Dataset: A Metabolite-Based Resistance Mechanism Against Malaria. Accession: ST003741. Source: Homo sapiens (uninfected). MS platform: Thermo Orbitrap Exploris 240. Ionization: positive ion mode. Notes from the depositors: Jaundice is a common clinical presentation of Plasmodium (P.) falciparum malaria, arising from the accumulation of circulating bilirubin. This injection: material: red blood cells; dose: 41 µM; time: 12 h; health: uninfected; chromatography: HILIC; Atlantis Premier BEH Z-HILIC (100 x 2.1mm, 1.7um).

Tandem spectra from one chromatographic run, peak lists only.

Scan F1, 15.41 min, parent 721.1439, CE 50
406.6774 83
443.4006 94
524.9543 85
528.9988 100
547.2770 91
561.1639 88
575.4971 90
578.6503 99
609.6800 87
680.4885 89

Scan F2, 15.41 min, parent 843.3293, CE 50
538.2241 100
654.3572 94

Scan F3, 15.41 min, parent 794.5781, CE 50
84.0806 63
110.0712 100
255.0743 48
322.1239 48

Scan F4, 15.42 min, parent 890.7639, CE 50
467.1866 33
524.2477 40
553.3083 39
654.3549 98
655.3619 34
767.4382 100
768.4486 57
772.4206 48
772.9273 38
866.5054 39

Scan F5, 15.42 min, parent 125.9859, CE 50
69.9706 29
84.9598 61
108.0447 100

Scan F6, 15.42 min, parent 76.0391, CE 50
42.8505 100
65.1196 85

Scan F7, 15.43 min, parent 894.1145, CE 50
501.2652 100
876.2589 90
889.9440 88

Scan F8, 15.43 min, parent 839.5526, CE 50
110.0714 100
120.0808 64
129.1024 54
129.1345 28
187.8166 31
274.8627 30
282.2264 33
550.5233 28
555.4828 30

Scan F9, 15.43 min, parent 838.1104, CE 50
110.0713 100
118.8892 66
125.5556 59
150.4555 54
435.3820 51

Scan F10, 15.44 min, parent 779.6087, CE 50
509.2188 100

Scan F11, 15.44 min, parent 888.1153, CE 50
404.9857 100
408.1356 87
450.0893 83
511.2917 82
579.8474 87
653.7759 89
695.2565 86
748.3452 85
796.7553 96
835.3516 92

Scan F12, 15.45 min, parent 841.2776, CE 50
538.2260 33
553.3080 38
621.3430 24
637.3409 39
654.3538 100
655.3659 33
726.3915 28
749.4346 26
767.4415 81
768.4482 32

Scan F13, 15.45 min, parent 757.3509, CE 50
793.3936 95
978.6469 88
1020.8574 87
1054.6041 86
1209.6801 92
2086.6086 91
2780.7246 100
3036.6968 94
5023.1392 96

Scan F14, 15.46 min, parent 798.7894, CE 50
453.6689 80
467.1863 100
532.4949 85

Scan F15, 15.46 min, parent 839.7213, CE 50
110.0714 100
120.0808 46
129.1016 34
781.6703 26

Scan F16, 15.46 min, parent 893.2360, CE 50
489.3266 49
524.2498 70
654.3601 61
767.4406 100
821.6704 64

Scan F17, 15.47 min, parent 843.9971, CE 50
654.3620 81
767.4370 100

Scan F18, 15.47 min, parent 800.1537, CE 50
983.9205 88
1041.1783 100
1368.0493 81
1415.6748 79

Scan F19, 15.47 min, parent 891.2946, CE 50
445.2122 41
476.2675 42
528.2451 44
592.3203 41
654.3604 100
655.3574 40
767.4448 70
768.4401 44
866.5081 40
880.4732 40

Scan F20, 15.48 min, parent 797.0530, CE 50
451.2493 30
464.2910 31
467.1876 42
546.2571 31
637.3357 36
654.3610 100
655.3712 30
656.3676 39
767.4488 65
772.9204 36

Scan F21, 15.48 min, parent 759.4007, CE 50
718.3600 100

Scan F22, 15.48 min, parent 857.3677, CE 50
426.9446 75
563.6619 79
807.4327 100

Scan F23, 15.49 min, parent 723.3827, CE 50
438.2943 100

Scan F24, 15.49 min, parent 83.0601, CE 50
42.0338 100
83.0602 23

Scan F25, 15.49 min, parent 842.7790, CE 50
400.6615 89
418.5769 100
469.6688 84
586.6444 86

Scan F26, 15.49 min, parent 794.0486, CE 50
110.0714 100
131.3645 58
445.6587 62
462.1854 57

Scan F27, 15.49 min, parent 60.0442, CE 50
42.0337 2
43.0178 39
60.0443 100

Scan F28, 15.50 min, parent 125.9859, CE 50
81.0335 44
84.9600 51
108.0443 100

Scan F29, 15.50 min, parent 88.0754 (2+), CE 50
43.0178 16
44.4485 7
70.0651 43
71.0494 9
88.0755 100
115.6423 8
126.0633 7
162.9625 7
163.2130 9

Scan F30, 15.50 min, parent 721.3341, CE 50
805.1096 94
3913.0361 100

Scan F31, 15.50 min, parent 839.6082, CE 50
88.0483 28
110.0711 100
120.0809 33
129.1017 32
148.1473 26
384.2533 26
831.4936 26

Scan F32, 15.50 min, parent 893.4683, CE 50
467.1879 57
654.3638 100
767.4305 68

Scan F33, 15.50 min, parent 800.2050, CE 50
422.1865 87
443.4181 74
565.8774 79
695.4713 100

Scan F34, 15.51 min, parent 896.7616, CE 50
530.9817 100

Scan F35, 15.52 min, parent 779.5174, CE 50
1755.6133 76
3373.1533 100

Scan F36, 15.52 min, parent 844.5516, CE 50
824.2764 100

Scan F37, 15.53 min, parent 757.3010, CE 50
654.3609 100

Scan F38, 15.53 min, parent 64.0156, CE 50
42.5519 100
57.7487 96

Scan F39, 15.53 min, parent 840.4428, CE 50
450.6330 70
654.3631 80
735.2678 82
767.4490 91
836.2301 100

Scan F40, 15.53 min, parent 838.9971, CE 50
110.0715 100
120.0804 44
129.1020 45
259.1405 27
344.1257 29
534.6862 39

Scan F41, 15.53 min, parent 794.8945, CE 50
84.0804 98
110.0715 100
144.9538 86
442.1465 93

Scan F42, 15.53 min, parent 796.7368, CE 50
553.3036 68
571.2960 45
654.3684 100
767.4562 60

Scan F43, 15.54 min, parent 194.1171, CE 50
58.0652 21
88.9658 11
107.0494 29
135.0442 100
194.1168 53

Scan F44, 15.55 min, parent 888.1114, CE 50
110.0710 100
120.0808 55
129.1024 50
201.1200 35
375.7603 32
440.8883 33
499.2403 32

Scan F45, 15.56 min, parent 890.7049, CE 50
467.1903 30
553.3114 65
637.3409 28
654.3596 95
655.3641 37
767.4406 100
768.4454 47
772.4294 33
821.4463 30
866.4996 48

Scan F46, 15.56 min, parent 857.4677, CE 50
725.9265 100

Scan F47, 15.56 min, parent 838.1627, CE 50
164.8765 100
191.8412 80
202.1187 74
344.2695 76
401.6626 78
426.2518 75
453.8867 74
583.8696 76
657.6112 76
668.9128 85

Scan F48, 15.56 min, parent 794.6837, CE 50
84.0802 69
110.0715 100
161.5400 98
189.7171 63
212.9060 69
228.4257 96
422.6089 72

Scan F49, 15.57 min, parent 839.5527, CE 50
110.0717 100
120.0809 43
129.1028 55
776.2130 33

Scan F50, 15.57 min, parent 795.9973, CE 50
84.0807 58
86.0961 30
110.0713 100
218.5739 30
228.4287 59

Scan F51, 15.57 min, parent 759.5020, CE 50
605.3448 79
749.4263 100

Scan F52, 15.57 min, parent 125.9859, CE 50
74.1353 69
82.7915 65
84.9595 75
108.0447 100

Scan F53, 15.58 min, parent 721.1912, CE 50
597.3472 100

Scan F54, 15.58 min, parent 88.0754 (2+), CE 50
43.0178 23
70.0650 52
88.0756 100
90.4129 8

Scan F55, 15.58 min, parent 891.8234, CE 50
502.1982 91
654.3578 100

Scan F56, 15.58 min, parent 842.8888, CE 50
475.0191 100

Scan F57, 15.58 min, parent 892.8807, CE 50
553.3020 97
672.0488 75
767.4424 100
873.9488 84

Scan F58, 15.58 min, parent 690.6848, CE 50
84.0803 80
110.0711 100
172.8608 46
306.2496 54
505.1646 64

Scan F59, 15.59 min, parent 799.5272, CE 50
654.3480 100
708.3417 73
772.4387 64
794.4693 70

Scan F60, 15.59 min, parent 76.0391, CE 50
62.0998 42
76.0394 100
